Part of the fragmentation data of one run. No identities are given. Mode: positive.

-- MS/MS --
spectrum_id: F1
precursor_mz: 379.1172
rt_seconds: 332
m/e,Intensity
79.0511,4
91.0519,4
131.0835,6
169.0970,4
175.1113,4
314.2465,6
377.2308,12
379.1168,100

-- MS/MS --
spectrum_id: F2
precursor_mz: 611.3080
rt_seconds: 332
m/e,Intensity
89.0586,3
123.0387,3
125.0958,4
140.0697,3
153.0923,3
163.1116,4
171.1103,3
211.0941,9
213.1119,6
225.0891,5
227.1297,8
293.1172,3
319.1579,3
348.2588,3
365.1382,4
383.1677,4
423.2005,21
424.2057,4
435.1594,3
437.2195,11
438.2273,5
503.2239,3
591.2769,3
608.3432,4
608.3796,4
609.2571,4
609.3249,12
609.4044,9
611.3097,100

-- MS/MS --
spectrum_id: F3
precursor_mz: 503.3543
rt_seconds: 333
m/e,Intensity
94.0657,3
135.0795,4
149.0928,3
204.0852,4
208.1290,3
211.1467,3
265.1758,3
319.1986,3
345.2042,4
346.1866,3
353.2130,3
357.2487,3
363.1300,5
381.1415,10
387.2136,3
399.1490,12
400.1542,5
417.1627,5
443.2761,3
500.3032,3
501.2041,4
501.2875,16
501.3369,25
503.3558,100

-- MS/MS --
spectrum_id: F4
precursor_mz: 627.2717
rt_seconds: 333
m/e,Intensity
107.0492,5
133.1006,6
186.1090,6
187.1152,5
283.1544,5
311.2286,5
337.1124,7
387.1683,6
401.1775,7
419.2563,5
479.0038,6
479.9897,5
560.0245,7
624.0419,100
624.3142,8
624.3871,12
625.0369,18
625.3223,23
625.3642,21
627.2780,15

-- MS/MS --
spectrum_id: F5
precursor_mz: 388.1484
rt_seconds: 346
m/e,Intensity
146.9393,5
149.0222,5
182.9641,4
200.9750,6
239.1320,96
240.1324,11
243.1258,4
257.1414,73
258.1482,10
275.1539,100
276.1514,7
293.1671,30
293.2130,4
294.1667,6
347.1226,45
348.1258,6
365.1324,58
366.1359,10
383.1458,21
386.3154,4

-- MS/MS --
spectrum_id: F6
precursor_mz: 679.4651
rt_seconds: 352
m/e,Intensity
121.0997,3
155.1071,2
184.0730,11
245.1392,2
311.1243,2
331.1980,2
335.2194,14
337.1056,17
337.2311,4
338.1059,3
338.2383,3
339.2492,4
357.2047,3
359.2167,3
361.2327,4
363.2182,3
365.1360,34
365.1934,9
365.2295,14
366.1398,6
366.2012,2
367.2115,5
367.2478,3
371.1840,3
415.2835,4
676.3140,6
676.3843,3
676.4212,5
677.3395,8
677.4105,21
679.4642,100

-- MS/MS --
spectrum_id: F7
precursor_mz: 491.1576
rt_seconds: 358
m/e,Intensity
105.0326,59
106.0353,4
149.0593,94
150.0624,8
160.9909,15
161.9931,1
179.0020,12
180.0063,2
197.0124,10
215.0230,6
223.0282,1
249.0432,11
267.0548,11
268.0594,1
273.0772,3
283.0279,1
285.0652,5
286.0699,1
319.0564,1
327.0547,2
334.0975,100
335.1007,9
336.0942,2
337.2096,1
345.0671,3
353.0725,2
355.2172,1
371.0827,22
372.0867,4
373.2278,1
389.0913,6
397.0992,1
475.1093,52
476.1125,14
477.1143,2
489.2852,2

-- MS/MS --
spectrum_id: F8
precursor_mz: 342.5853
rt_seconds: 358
m/e,Intensity
77.0381,6
81.0311,4
83.0858,4
105.0325,100
106.0375,10
123.0107,4
149.0595,76
150.0634,10
160.9895,7
163.0741,13
176.9973,5
179.0022,5
182.9777,4
194.9753,6
195.9777,5
196.9519,5
200.9869,4
212.9866,5
220.9900,10
238.9973,12
265.0164,16
283.0338,8
340.2553,11
340.3598,5

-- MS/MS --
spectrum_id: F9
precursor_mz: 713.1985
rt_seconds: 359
m/e,Intensity
171.1001,6
227.1307,12
245.1401,6
267.0590,6
337.1068,89
338.1130,24
339.2496,39
340.2505,6
355.2191,30
356.2198,10
361.2348,100
362.2384,21
373.2284,74
374.2309,14
377.2299,6
391.2349,8
393.2606,7
394.2692,7
395.1376,6
395.2415,18
396.2399,6
397.2580,31
398.2611,10
399.0807,34
399.1596,11
399.2320,13
401.1994,10
401.2255,14
402.2037,6
417.0942,7
669.3409,7
695.4500,7
710.4265,7
711.4020,14
711.4582,16
711.5127,11

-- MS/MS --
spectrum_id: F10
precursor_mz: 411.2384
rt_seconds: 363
m/e,Intensity
113.0612,2
133.0638,15
147.1165,3
173.0988,2
211.0980,2
411.2379,100

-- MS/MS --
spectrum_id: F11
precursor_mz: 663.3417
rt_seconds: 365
m/e,Intensity
163.1065,6
195.1005,5
229.0723,10
233.0798,10
243.0925,5
249.1093,10
261.1025,9
292.1535,5
309.2426,10
331.1631,5
337.1073,100
337.1835,5
337.2361,35
338.1093,21
338.2396,5
339.2556,10
345.2014,8
346.2381,6
347.1847,8
349.1998,26
349.2428,10
351.2091,9
355.1950,5
355.2163,6
361.2396,6
367.1825,7
369.2014,7
371.2139,11
373.2274,13
419.2379,6
437.2162,12
475.2340,10
476.2332,8
660.4152,5
661.4183,17
663.3406,85

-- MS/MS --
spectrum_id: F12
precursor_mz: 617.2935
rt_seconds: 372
m/e,Intensity
125.9891,4
186.9661,3
204.9737,3
269.9377,5
274.9332,3
287.9497,3
289.9467,5
290.9297,8
291.9412,4
309.9540,4
311.9466,4
313.2784,5
329.9608,9
331.9571,11
333.9491,6
336.9438,3
337.1090,6
337.2330,3
351.9601,3
352.9463,3
353.9574,7
371.9774,3
373.9605,6
391.9776,5
393.9738,26
413.9798,16
415.9771,13
455.9892,22
457.9841,10
475.9975,27
477.9942,40
496.0114,4
540.0106,100
558.0231,37
615.3532,7
617.2930,92

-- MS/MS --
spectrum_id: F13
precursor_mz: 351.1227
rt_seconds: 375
m/e,Intensity
81.0701,6
193.1180,5
241.1135,10
258.9944,5
277.1339,10
311.1906,11
349.2389,6
351.1241,100

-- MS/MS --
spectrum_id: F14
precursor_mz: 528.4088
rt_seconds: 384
m/e,Intensity
147.1171,1
149.0552,1
153.0924,1
162.1305,6
177.0538,1
192.1002,4
201.1588,2
206.1194,10
207.1264,79
208.1333,51
209.1347,5
217.1604,1
223.0943,3
233.0748,2
261.1102,1
291.1879,1
351.1439,1
357.2170,2
407.2092,2
467.2257,1
488.1859,1
510.4005,2
511.3488,1
525.3420,5
526.3400,1
528.4097,100

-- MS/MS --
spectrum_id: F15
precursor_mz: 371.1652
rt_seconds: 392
m/e,Intensity
91.0542,4
97.1000,5
161.1301,4
193.1688,5
303.1822,4
371.1650,100

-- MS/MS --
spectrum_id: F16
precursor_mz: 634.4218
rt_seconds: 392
m/e,Intensity
107.0478,5
125.0953,6
137.0594,5
141.0890,5
142.0852,38
154.0864,100
155.0880,10
171.1016,12
172.0942,13
184.0742,5
225.1163,5
227.1292,20
228.1312,6
239.0687,5
327.1823,9
335.2205,8
337.1075,43
337.2067,5
338.1115,6
345.2009,6
365.1388,75
366.1439,21
367.2821,7
371.1686,14
397.2209,12
415.2452,5
424.3482,22
425.3434,7
436.3495,13
443.2638,8
454.3575,33
455.3609,13
631.3926,33
631.8588,5
632.3920,19
634.4288,9

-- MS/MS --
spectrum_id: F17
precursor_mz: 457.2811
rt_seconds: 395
m/e,Intensity
136.9215,21
147.1162,3
154.9326,16
172.9422,11
175.1135,3
190.9548,4
207.1754,3
243.1419,3
333.1383,12
334.1494,3
351.1548,6
369.1693,8
416.3480,3
454.1941,8
455.1950,5
455.2987,3
455.3430,3
457.2814,100

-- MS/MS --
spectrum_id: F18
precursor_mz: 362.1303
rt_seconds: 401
m/e,Intensity
77.0382,3
105.0331,100
106.0368,7
160.9911,25
161.9953,2
163.0755,49
164.0773,4
179.0018,19
180.0069,2
197.0129,13
215.0237,7
219.0314,1
243.1002,16
244.1052,1
277.0756,2
283.0319,1
295.0848,1
301.0466,1
319.0522,2
323.0624,1
359.0863,1

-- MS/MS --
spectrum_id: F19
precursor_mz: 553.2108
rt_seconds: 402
m/e,Intensity
97.1021,3
105.0324,6
121.0634,3
133.0850,9
149.0597,5
163.0760,6
177.1135,5
192.1385,4
227.1326,4
233.0806,7
247.2054,5
333.0982,37
334.1010,8
407.2147,3
431.1781,19
432.1712,7
473.3510,13
474.3460,6
550.3243,3
550.3552,4
550.3917,4
551.3287,35
551.6596,24
553.2104,100

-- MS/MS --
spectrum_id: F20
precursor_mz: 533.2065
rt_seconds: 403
m/e,Intensity
89.0598,1
99.0798,4
105.0332,79
106.0367,5
133.0860,2
160.9913,12
163.0757,100
164.0798,13
179.0024,9
197.0124,6
209.0657,4
215.0218,3
240.0928,4
249.0956,3
261.0804,6
277.0785,3
283.0304,6
295.0872,4
301.0409,5
301.1105,24
302.1105,2
319.0520,7
362.1299,55
363.1319,6
381.1031,35
382.1097,8
399.1155,38
400.1184,10
401.1174,3
503.1437,93
504.1461,30
505.1508,6
507.1363,1
521.1541,19
522.1567,6
531.3571,4

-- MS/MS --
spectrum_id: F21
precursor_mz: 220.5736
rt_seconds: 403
m/e,Intensity
77.0391,11
105.0329,100
106.0356,17
116.9994,5
147.9824,10
160.9918,46
161.9944,5
165.9943,4
179.0014,55
180.0038,5
197.0125,36
215.0236,18

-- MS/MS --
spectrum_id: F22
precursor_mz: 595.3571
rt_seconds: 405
m/e,Intensity
89.0599,2
121.0642,2
124.0807,1
133.0862,4
144.0779,1
147.0805,1
165.0896,1
166.0899,1
177.1118,2
188.1042,1
247.2056,2
251.2385,1
269.2502,1
291.2328,1
363.1815,1
365.1440,1
375.2032,1
407.2063,2
451.2327,1
495.2611,1
539.3000,1
592.4189,3
593.3497,8
593.4142,1
593.6812,7
595.3542,100

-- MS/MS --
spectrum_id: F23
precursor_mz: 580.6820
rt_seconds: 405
m/e,Intensity
73.0287,1
85.1000,1
89.0585,3
102.0676,1
121.0636,2
124.0808,1
133.0861,4
144.0747,1
146.0935,1
155.0978,1
177.1123,2
221.1400,1
243.1232,1
247.2085,1
271.1538,1
281.1753,1
363.1790,1
365.1390,1
407.2067,1
451.2318,2
495.2626,1
539.2925,1
577.3573,1
578.3708,16
578.6734,10
578.8720,8
579.0065,9
580.6785,100

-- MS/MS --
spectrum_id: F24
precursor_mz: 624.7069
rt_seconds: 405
m/e,Intensity
331.9565,1
351.9605,1
365.1388,5
366.1416,1
393.9739,3
413.9822,2
415.9755,2
455.9929,2
475.9985,3
477.9937,4
540.0125,11
541.0167,2
558.0236,4
622.0363,100
622.3968,3
622.9006,2
623.0400,17
624.7056,13

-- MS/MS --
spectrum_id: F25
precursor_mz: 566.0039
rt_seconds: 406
m/e,Intensity
89.0591,2
95.0844,2
109.1008,1
121.0647,2
133.0865,4
144.0766,1
177.1133,2
189.0429,1
233.0727,1
247.2054,1
271.1561,1
307.2665,1
322.2869,1
363.1830,1
407.2065,1
419.2263,1
451.2361,2
495.2623,1
534.3513,1
537.2954,1
562.4073,3
562.4985,3
563.3572,2
563.4089,7
563.5005,7
563.9977,11
564.3303,13
564.4144,2
564.5020,1
566.0026,100

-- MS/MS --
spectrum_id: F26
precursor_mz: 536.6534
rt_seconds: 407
m/e,Intensity
87.0432,1
89.0594,5
121.0646,2
133.0859,5
144.0772,2
165.0915,1
170.0920,1
177.1125,3
199.0943,1
233.0712,2
247.2062,1
271.1530,1
287.1483,1
363.1774,1
375.2037,1
407.2061,2
419.2240,2
451.2350,2
471.2517,1
495.2592,1
533.3489,1
534.3439,34
534.6469,17
534.8450,22
534.9797,15
536.6513,100

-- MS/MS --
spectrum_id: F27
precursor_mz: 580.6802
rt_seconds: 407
m/e,Intensity
89.0600,5
121.0642,1
133.0871,6
135.0800,1
144.0773,2
177.1117,3
189.1241,1
207.0560,1
209.0789,2
217.1298,1
233.0735,1
243.1176,1
391.2077,2
407.2086,2
432.2555,1
451.2358,3
536.9863,1
537.3230,1
551.3207,2
564.3404,1
577.3058,2
577.3796,5
578.3704,42
578.6743,10
578.8729,21
579.0096,8
580.6791,100

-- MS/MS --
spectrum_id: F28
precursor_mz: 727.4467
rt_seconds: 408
m/e,Intensity
89.0591,2
102.0681,1
121.0644,1
133.0857,3
177.1127,1
247.2071,1
291.2337,1
724.4335,1
724.9387,1
727.4445,100

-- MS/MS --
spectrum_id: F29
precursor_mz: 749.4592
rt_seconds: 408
m/e,Intensity
89.0589,1
121.0646,1
133.0856,2
177.1127,1
247.2063,1
291.2335,1
746.4471,1
746.9547,1
747.4482,1
749.4578,100

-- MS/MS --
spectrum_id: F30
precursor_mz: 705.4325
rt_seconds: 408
m/e,Intensity
89.0591,1
121.0638,1
133.0858,2
177.1125,1
247.2080,1
291.2357,1
365.1405,2
662.3711,1
702.4242,1
702.9253,1
703.4250,1
705.4305,100

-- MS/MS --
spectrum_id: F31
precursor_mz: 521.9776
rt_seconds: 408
m/e,Intensity
89.0588,4
91.0530,3
121.0645,5
133.0854,7
144.0757,3
149.0957,2
177.1139,3
218.1034,2
227.1268,2
233.0734,3
271.1522,2
277.0967,2
365.2301,2
435.2253,2
451.2328,5
463.2621,3
490.3166,6
495.2690,2
498.2971,2
507.2821,2
515.2913,2
518.3819,10
518.8295,2
519.3304,6
519.3833,56
519.9686,19
520.3027,18
520.3860,11
521.9769,100

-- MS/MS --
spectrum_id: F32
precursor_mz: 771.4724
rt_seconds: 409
m/e,Intensity
89.0580,2
102.0677,1
124.0802,1
133.0861,3
177.1126,1
247.2073,1
291.2325,1
472.1933,1
705.4346,2
705.9377,1
706.4420,1
727.4424,1
727.9462,1
768.4686,1
768.5237,1
768.9659,1
769.4651,1
771.4714,100

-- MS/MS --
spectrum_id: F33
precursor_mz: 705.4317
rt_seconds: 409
m/e,Intensity
89.0597,1
121.0643,1
133.0864,1
177.1122,1
247.2079,1
291.2332,1
365.1394,1
702.4228,1
702.9211,1
703.4200,1
705.4309,100

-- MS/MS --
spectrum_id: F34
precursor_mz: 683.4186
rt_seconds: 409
m/e,Intensity
89.0593,1
121.0649,1
133.0859,2
177.1127,1
247.2079,1
291.2350,1
680.4086,1
680.9088,1
681.4131,1
683.4167,100

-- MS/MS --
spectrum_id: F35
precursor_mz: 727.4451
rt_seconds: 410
m/e,Intensity
89.0601,1
133.0854,2
177.1131,1
291.2359,1
661.4036,1
683.4167,1
683.9200,1
724.4351,1
724.9459,1
725.4425,1
727.4443,100

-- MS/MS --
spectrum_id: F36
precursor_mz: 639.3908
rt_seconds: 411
m/e,Intensity
89.0594,1
121.0650,1
133.0859,2
247.2081,1
291.2324,1
343.2248,1
365.1404,1
596.3348,1
636.3831,2
636.8832,1
637.3788,1
639.3902,100

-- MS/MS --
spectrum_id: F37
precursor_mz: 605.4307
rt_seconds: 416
m/e,Intensity
605.4307,100

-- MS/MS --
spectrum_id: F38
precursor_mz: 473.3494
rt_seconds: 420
m/e,Intensity
427.3259,1
473.3499,100

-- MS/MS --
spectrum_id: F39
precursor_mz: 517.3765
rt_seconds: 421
m/e,Intensity
89.0596,1
515.3659,1
517.3765,100

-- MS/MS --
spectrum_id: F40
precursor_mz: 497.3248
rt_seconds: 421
m/e,Intensity
89.0590,2
102.0668,1
133.0860,2
177.1120,1
379.1663,1
397.1749,1
415.1875,1
433.1989,1
477.3015,1
494.3159,2
494.8177,2
495.3173,2
497.3240,100

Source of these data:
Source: Homo sapiens
MS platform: maXis
This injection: material: rectal swab; clinical group: pregnant; method: C18 RP-UHPLC, positive, Bruker maXis Impact; treatment: after probiotic supplement
Data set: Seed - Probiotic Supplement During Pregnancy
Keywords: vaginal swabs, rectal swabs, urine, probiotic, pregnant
